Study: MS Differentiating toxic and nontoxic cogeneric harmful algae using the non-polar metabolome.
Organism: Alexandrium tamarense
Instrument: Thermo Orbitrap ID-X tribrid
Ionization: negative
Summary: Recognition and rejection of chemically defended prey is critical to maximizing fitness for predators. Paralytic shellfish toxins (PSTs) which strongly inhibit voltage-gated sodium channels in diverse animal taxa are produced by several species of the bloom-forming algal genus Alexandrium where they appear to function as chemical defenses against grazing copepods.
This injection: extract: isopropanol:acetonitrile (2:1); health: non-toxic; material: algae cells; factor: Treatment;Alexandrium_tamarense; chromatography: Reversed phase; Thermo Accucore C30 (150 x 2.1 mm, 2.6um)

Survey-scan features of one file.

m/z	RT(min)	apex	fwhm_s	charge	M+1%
652.513	5.20	1.9e5	4	1	43
853.554	5.21	1.8e5	4	1	65
437.023	5.21	1.3e5	15	-	-
1436.166	5.21	9.6e4	3	1	92
597.017	5.21	7.2e4	42	-	-
753.555	5.22	1.2e5	5	1	59
831.572	5.22	1.2e5	4	1	55
242.987	5.22	8.9e4	28	-	-
551.033	5.22	7.3e4	21	-	-
571.497	5.23	2.1e5	3	1	29
642.531	5.23	1.4e5	4	-	-
749.534	5.23	1.3e5	4	1	42
731.594	5.23	1.3e5	3	-	-
638.536	5.23	9.7e4	5	1	44
511.485	5.23	8.6e4	3	-	-
598.516	5.23	8.0e4	3	-	-
635.489	5.24	3.4e5	3	1	32
844.571	5.24	1.3e5	4	1	56
1086.648	5.24	9.4e4	3	-	-
940.645	5.24	7.9e4	3	-	-
620.526	5.24	7.8e4	3	-	-
1018.660	5.25	3.2e5	4	1	67
1490.058	5.25	3.0e5	3	1	141
981.524	5.25	1.4e5	4	1	72
1279.973	5.25	1.3e5	2	1	85
1252.977	5.25	1.2e5	3	-	-
665.500	5.25	1.1e5	4	1	34
401.005	5.25	8.2e4	6	-	-
1626.110	5.26	2.5e5	3	1	131
1861.209	5.26	1.8e5	4	-	-
1978.196	5.26	1.3e5	3	-	-
1011.570	5.26	7.3e4	3	-	-
801.565	5.26	7.3e4	4	-	-
1542.023	5.27	1.5e5	4	1	101
1089.504	5.27	1.4e5	9	1	66
746.487	5.28	2.0e5	4	-	-
1859.205	5.28	1.5e5	4	1	142
1684.082	5.28	1.2e5	4	1	135
749.467	5.28	8.5e4	4	-	-
793.474	5.29	1.3e5	5	-	-
696.486	5.29	7.7e4	3	-	-
302.987	5.30	7.4e4	7	-	-
1008.535	5.30	2.2e5	6	-	-
826.569	5.30	1.4e5	6	1	55
1930.046	5.30	1.2e5	6	1	147
1085.529	5.30	1.2e5	5	-	-
1041.509	5.30	1.1e5	4	-	-
764.581	5.30	1.0e5	6	-	-
200.859	5.30	1.0e5	4	-	-
727.494	5.30	9.1e4	7	-	-
1149.543	5.30	8.2e4	6	1	59
939.506	5.30	7.4e4	6	-	-
1065.513	5.31	2.3e5	4	1	53
1050.546	5.31	1.7e5	4	1	65
1103.520	5.31	1.1e5	5	1	76
1053.454	5.31	9.3e4	4	-	-
1053.523	5.31	9.2e4	6	-	-
945.203	5.31	8.6e4	7	-	-
386.989	5.31	7.8e4	5	-	-
212.911	5.31	7.3e4	5	-	-
997.518	5.32	1.2e5	6	1	78
1836.063	5.33	3.0e5	7	1	127
959.539	5.33	2.1e5	3	-	-
1036.530	5.33	1.2e5	4	1	75
1054.458	5.33	1.1e5	2	-	-
1103.460	5.33	9.7e4	5	-	-
1168.536	5.33	8.3e4	4	-	-
1086.533	5.33	8.1e4	6	-	-
1851.097	5.33	7.6e4	13	-	-
1027.494	5.34	1.4e5	7	1	78
1009.538	5.34	1.3e5	6	-	-
1366.979	5.34	7.4e4	33	-	-
994.634	5.35	1.0e5	5	1	86
884.564	5.36	3.1e5	4	1	51
173.435	5.36	2.1e5	13	-	-
1794.100	5.36	8.8e4	3	-	-
547.022	5.36	7.1e4	3	-	-
722.503	5.37	1.8e5	3	1	46
1593.041	5.37	1.1e5	3	-	-
1042.513	5.37	1.1e5	7	-	-
800.626	5.38	1.8e5	5	1	50
1517.059	5.38	1.7e5	2	1	137
676.513	5.38	1.2e5	3	1	51
775.558	5.38	9.4e4	6	1	68
905.652	5.38	7.8e4	7	-	-
900.658	5.39	3.5e5	6	1	76
677.473	5.39	1.7e5	6	1	49
985.537	5.39	1.5e5	8	-	-
598.497	5.39	1.4e5	3	-	-
570.510	5.39	1.2e5	3	-	-
1834.053	5.39	7.2e4	3	-	-
929.493	5.40	3.2e5	4	1	54
626.536	5.40	3.2e5	4	1	48
1354.005	5.40	2.3e5	7	1	82
986.558	5.40	1.7e5	5	1	73
1741.102	5.40	1.5e5	4	1	134
1326.013	5.40	1.1e5	3	1	117
667.515	5.40	9.9e4	4	-	-
694.524	5.40	8.9e4	4	-	-
1854.059	5.40	7.6e4	3	-	-
273.017	5.40	7.0e4	5	-	-
676.479	5.41	2.3e5	3	-	-
159.975	5.41	2.2e5	10	-	-
924.512	5.41	1.3e5	6	1	89
719.483	5.41	1.1e5	6	-	-
156.981	5.41	8.9e4	7	-	-
172.830	5.41	7.2e4	6	-	-
173.436	5.42	2.1e5	7	-	-
1608.034	5.42	9.7e4	4	1	143
746.502	5.42	9.0e4	7	-	-
415.001	5.42	8.8e4	19	-	-
896.507	5.42	7.9e4	5	-	-
1061.623	5.42	7.2e4	6	-	-
675.476	5.42	3.9e5	6	1	53
986.513	5.42	2.6e5	4	1	75
796.503	5.42	2.4e5	7	-	-
843.489	5.42	1.7e5	6	1	60
1870.059	5.42	1.2e5	7	-	-
923.519	5.42	1.2e5	7	-	-
777.510	5.42	8.7e4	7	-	-
864.480	5.42	8.3e4	4	-	-
960.987	5.42	8.3e4	3	-	-
1765.952	5.42	7.7e4	21	-	-
1848.043	5.43	2.9e5	4	1	142
1013.514	5.43	1.7e5	3	1	40
923.506	5.43	1.5e5	3	-	-
168.836	5.43	1.1e5	5	-	-
691.599	5.43	1.0e5	6	1	59
1908.065	5.43	8.8e4	5	1	160
1066.541	5.43	8.3e4	6	-	-
865.486	5.43	7.9e4	5	-	-
979.187	5.43	7.2e4	3	-	-
791.545	5.44	3.2e5	6	1	49
170.833	5.44	2.1e5	3	-	-
923.515	5.44	1.5e5	6	-	-
691.500	5.44	1.0e5	3	-	-
818.564	5.44	1.0e5	4	-	-
775.512	5.44	7.3e4	6	1	74
1892.072	5.45	3.0e5	4	-	-
702.495	5.45	2.1e5	3	-	-
1059.493	5.45	2.0e5	8	1	84
1000.537	5.45	1.8e5	6	-	-
999.535	5.45	1.4e5	5	-	-
799.506	5.45	1.3e5	8	-	-
1041.582	5.45	1.1e5	8	1	101
1871.054	5.45	1.1e5	3	1	86
280.983	5.45	9.8e4	6	-	-
250.995	5.45	9.5e4	24	-	-
1275.884	5.45	8.0e4	6	1	80
385.010	5.45	7.9e4	22	-	-
483.045	5.45	7.6e4	12	-	-
545.026	5.45	7.4e4	11	-	-
383.014	5.45	7.3e4	14	-	-
913.534	5.46	3.4e5	4	1	68
825.498	5.46	2.7e5	5	1	58
467.284	5.46	1.7e5	4	-	-
1608.054	5.46	9.0e4	3	-	-
711.520	5.47	2.0e5	4	1	45
1289.905	5.47	1.9e5	4	1	96
981.523	5.47	1.9e5	10	-	-
1762.094	5.47	1.2e5	3	1	134
958.519	5.47	9.9e4	4	-	-
993.512	5.47	9.9e4	3	-	-
957.516	5.47	9.8e4	3	-	-
1634.065	5.47	8.2e4	3	1	107
351.008	5.47	7.8e4	4	-	-
643.039	5.47	7.2e4	46	-	-
754.531	5.48	3.2e5	6	-	-
701.492	5.48	2.1e5	5	-	-
1011.571	5.48	1.1e5	6	1	53
1082.774	5.48	9.9e4	4	-	-
1081.742	5.48	8.6e4	4	-	-
368.999	5.48	8.4e4	21	-	-
293.176	5.49	2.1e5	16	-	-
1380.022	5.49	1.2e5	5	1	101
915.552	5.49	9.5e4	2	-	-
351.008	5.49	7.5e4	3	-	-
717.615	5.50	3.3e5	6	1	52
827.539	5.50	2.4e5	5	1	63
982.526	5.50	1.1e5	10	-	-
483.009	5.50	8.2e4	50	-	-
1127.481	5.50	7.5e4	5	1	74
194.989	5.50	7.4e4	6	-	-
823.515	5.51	3.4e5	6	1	60
837.568	5.51	3.3e5	4	1	68
469.030	5.51	1.2e5	22	-	-
822.519	5.51	9.6e4	6	-	-
761.605	5.51	8.6e4	6	1	59
661.030	5.51	7.3e4	11	-	-
881.575	5.52	3.1e5	5	1	63
952.548	5.52	2.1e5	7	1	37
951.545	5.52	2.0e5	5	-	-
1019.501	5.52	9.2e4	4	1	83
248.961	5.53	2.5e5	8	-	-
880.578	5.53	8.8e4	4	-	-
593.082	5.53	8.4e4	6	-	-
949.562	5.53	8.1e4	3	-	-
299.099	5.54	3.4e5	11	-	-
747.535	5.54	8.6e4	5	-	-
212.911	5.54	1.0e5	9	-	-
565.011	5.54	7.2e4	17	-	-
333.018	5.54	7.2e4	8	-	-
180.989	5.55	9.2e4	12	-	-
884.564	5.56	9.0e4	4	1	69
218.989	5.56	8.0e4	16	-	-
451.002	5.56	7.9e4	20	-	-
1081.522	5.56	7.0e4	2	-	-
731.594	5.57	4.0e5	4	1	44
1035.532	5.57	2.3e5	4	1	80
1009.555	5.57	2.0e5	6	1	83
401.005	5.57	8.2e4	13	-	-
696.471	5.59	1.4e5	3	-	-
789.565	5.59	1.2e5	4	1	47
759.488	5.59	1.0e5	4	-	-
194.989	5.59	7.7e4	9	-	-
691.500	5.60	3.3e5	4	1	31
628.484	5.60	2.3e5	4	-	-
745.610	5.60	1.8e5	4	1	48
1153.943	5.60	1.0e5	2	1	53
276.992	5.60	1.0e5	40	-	-
645.495	5.60	8.9e4	5	-	-
176.998	5.60	7.6e4	11	-	-
468.993	5.60	7.4e4	11	-	-
291.008	5.61	1.7e5	18	-	-
355.019	5.61	1.5e5	19	-	-
787.594	5.61	8.7e4	5	1	62
369.035	5.61	8.0e4	38	-	-
336.993	5.61	7.9e4	11	-	-
1088.664	5.62	2.3e5	9	-	-
629.023	5.62	7.9e4	11	-	-
337.029	5.65	1.1e5	13	-	-
1928.368	5.65	9.5e4	6	1	145
551.033	5.65	7.2e4	20	-	-
1121.695	5.67	7.3e4	3	1	64
942.661	5.67	2.4e5	7	1	68
654.500	5.67	2.2e5	5	1	29
682.563	5.68	3.8e5	4	1	35
1006.003	5.68	3.3e5	4	1	64
759.626	5.68	8.5e4	3	1	49
703.494	5.68	7.9e4	6	-	-
611.489	5.68	7.8e4	3	-	-
1101.620	5.68	7.6e4	7	-	-
987.561	5.68	7.3e4	3	-	-
1089.667	5.69	1.7e5	8	-	-
970.563	5.69	1.5e5	10	-	-
781.543	5.69	7.9e4	6	1	65
597.017	5.69	7.2e4	32	-	-
830.592	5.70	2.1e5	5	1	55
595.541	5.70	1.5e5	4	1	50
1018.530	5.70	1.2e5	4	1	55
969.560	5.70	1.2e5	3	-	-
1374.010	5.70	8.4e4	2	-	-
751.584	5.70	8.2e4	3	-	-
213.015	5.70	8.1e4	16	-	-
639.477	5.71	4.1e5	3	1	34
515.472	5.71	3.3e5	3	1	27
565.405	5.71	2.6e5	4	1	41
591.404	5.71	2.4e5	4	1	39
1247.310	5.71	2.1e5	4	1	104
547.399	5.71	1.1e5	4	-	-
542.492	5.71	1.1e5	4	-	-
273.017	5.71	9.7e4	18	-	-
351.008	5.71	8.0e4	7	-	-
1464.041	5.72	3.6e5	3	1	98
845.587	5.72	3.5e5	4	1	55
590.408	5.72	1.2e5	4	-	-
794.590	5.72	9.0e4	2	-	-
209.004	5.72	7.7e4	7	-	-
1010.648	5.72	7.5e4	8	1	66
723.484	5.73	2.1e5	5	1	31
767.571	5.73	1.9e5	3	1	57
896.508	5.73	1.6e5	5	-	-
248.961	5.73	1.6e5	3	-	-
564.408	5.73	1.3e5	4	1	38
515.016	5.73	9.6e4	18	-	-
1091.709	5.73	9.0e4	6	-	-
1892.231	5.74	7.4e4	3	-	-
799.515	5.75	7.2e4	2	-	-
731.528	5.75	7.2e4	5	1	66
848.348	5.76	3.4e5	4	1	44
961.496	5.76	2.8e5	5	1	75
975.509	5.76	2.6e5	5	1	67
1000.529	5.76	2.5e5	6	1	62
1991.071	5.76	9.8e4	4	1	149
1568.097	5.76	7.4e4	3	1	71
696.539	5.77	1.9e5	7	1	42
691.501	5.77	1.1e5	5	-	-
1121.521	5.77	1.0e5	4	-	-
1038.546	5.77	7.5e4	6	1	91
715.039	5.77	7.4e4	19	-	-
628.552	5.78	2.9e5	6	1	50
742.530	5.78	2.3e5	5	1	44
1080.557	5.78	1.5e5	4	1	79
1179.553	5.78	1.2e5	4	1	56
1083.534	5.78	1.1e5	6	1	72
1231.718	5.78	9.6e4	6	1	104
1148.549	5.78	7.5e4	4	-	-
1008.487	5.78	7.3e4	4	-	-
974.515	5.79	3.7e5	6	-	-
1095.523	5.79	2.2e5	4	1	60
1990.067	5.79	1.1e5	2	-	-
1187.502	5.79	1.0e5	7	1	95
1237.641	5.79	8.5e4	4	1	75
1041.499	5.79	8.4e4	8	1	92
647.014	5.79	7.6e4	22	-	-
1119.515	5.79	4.0e5	6	1	60
1133.530	5.79	1.4e5	5	1	67
1115.540	5.79	1.3e5	6	1	93
1896.083	5.79	9.3e4	4	1	120
1066.542	5.79	7.3e4	6	1	107
969.523	5.80	1.2e5	7	-	-
497.025	5.80	7.3e4	43	-	-
988.710	5.81	1.7e5	4	1	56
1907.052	5.81	7.2e4	6	1	148
722.524	5.82	1.5e5	4	-	-
533.043	5.82	1.0e5	21	-	-
420.992	5.82	7.5e4	8	-	-
1466.973	5.82	7.4e4	22	-	-
627.531	5.83	1.5e5	4	1	47
561.036	5.84	8.0e4	25	-	-
825.604	5.84	7.9e4	10	-	-
368.999	5.84	7.5e4	11	-	-
748.503	5.85	1.9e5	4	-	-
200.859	5.85	8.6e4	22	-	-
775.621	5.86	1.1e5	6	1	60
608.526	5.86	9.2e4	5	-	-
383.014	5.86	9.0e4	3	-	-
729.510	5.86	7.4e4	3	-	-
680.515	5.87	2.6e5	6	-	-
921.503	5.87	2.6e5	7	1	83
1009.555	5.87	1.2e5	5	1	77
350.988	5.87	8.4e4	30	-	-
451.002	5.87	8.4e4	7	-	-
1576.049	5.87	8.3e4	4	1	112
316.948	5.87	8.1e4	19	-	-
872.564	5.87	7.8e4	4	-	-
1258.005	5.88	1.8e5	4	1	85
981.524	5.88	1.1e5	4	-	-
1957.070	5.88	9.2e4	4	1	114
401.005	5.88	7.1e4	7	-	-
248.961	5.89	2.8e5	7	-	-
397.889	5.89	1.2e5	7	-	-
1662.873	5.89	7.6e4	4	1	135
1086.518	5.90	1.8e5	4	1	66
1123.710	5.90	1.1e5	3	1	61
1008.501	5.90	1.1e5	3	-	-
981.561	5.90	9.1e4	4	1	70
954.532	5.90	9.0e4	3	-	-
452.923	5.90	8.8e4	12	-	-
384.935	5.90	8.6e4	18	-	-
156.981	5.91	1.1e5	7	-	-
159.975	5.91	2.8e5	7	-	-
699.568	5.91	1.2e5	6	1	50
970.528	5.91	1.0e5	12	-	-
587.013	5.91	7.8e4	26	-	-
883.523	5.93	2.6e5	4	1	75
417.017	5.93	9.8e4	12	-	-
433.012	5.93	9.8e4	54	-	-
951.512	5.93	8.0e4	5	-	-
1002.536	5.93	7.9e4	3	1	79
408.991	5.93	7.9e4	21	-	-
176.998	5.93	7.3e4	14	-	-
248.996	5.93	7.1e4	38	-	-
1368.732	5.94	2.9e5	5	1	85
273.017	5.94	1.0e5	21	-	-
529.031	5.94	7.7e4	27	-	-
1382.749	5.95	1.3e5	6	1	74
1027.566	5.96	1.6e5	5	1	76
1097.698	5.96	1.3e5	4	1	60
687.568	5.96	1.1e5	4	-	-
672.871	5.96	9.8e4	4	2	78
318.982	5.96	7.6e4	27	-	-
977.490	5.97	1.6e5	6	1	82
447.027	5.97	8.4e4	19	-	-
401.005	5.97	8.2e4	4	-	-
1252.777	5.98	1.1e5	6	-	-
709.562	5.98	7.8e4	4	-	-
1109.773	5.98	7.8e4	4	1	78
305.023	5.99	8.7e4	16	-	-
415.021	5.99	7.7e4	39	-	-
809.609	5.99	7.3e4	8	-	-
259.002	6.00	1.6e5	21	-	-
403.001	6.00	7.1e4	20	-	-
1145.731	6.01	1.7e5	6	1	72
192.989	6.01	1.6e5	23	-	-
351.008	6.01	1.1e5	17	-	-
583.038	6.01	8.2e4	49	-	-
1253.781	6.01	7.6e4	5	-	-
667.515	6.02	1.5e5	4	1	38
241.011	6.02	1.2e5	21	-	-
283.001	6.02	9.5e4	22	-	-
332.998	6.02	9.0e4	47	-	-
280.985	6.02	7.7e4	26	-	-
449.023	6.02	7.6e4	45	-	-
499.020	6.02	7.6e4	32	-	-
505.011	6.04	1.1e5	44	-	-
998.577	6.04	3.2e5	4	1	40
1109.553	6.04	2.8e5	4	1	86
1946.153	6.04	1.2e5	3	1	170
519.027	6.04	9.7e4	24	-	-
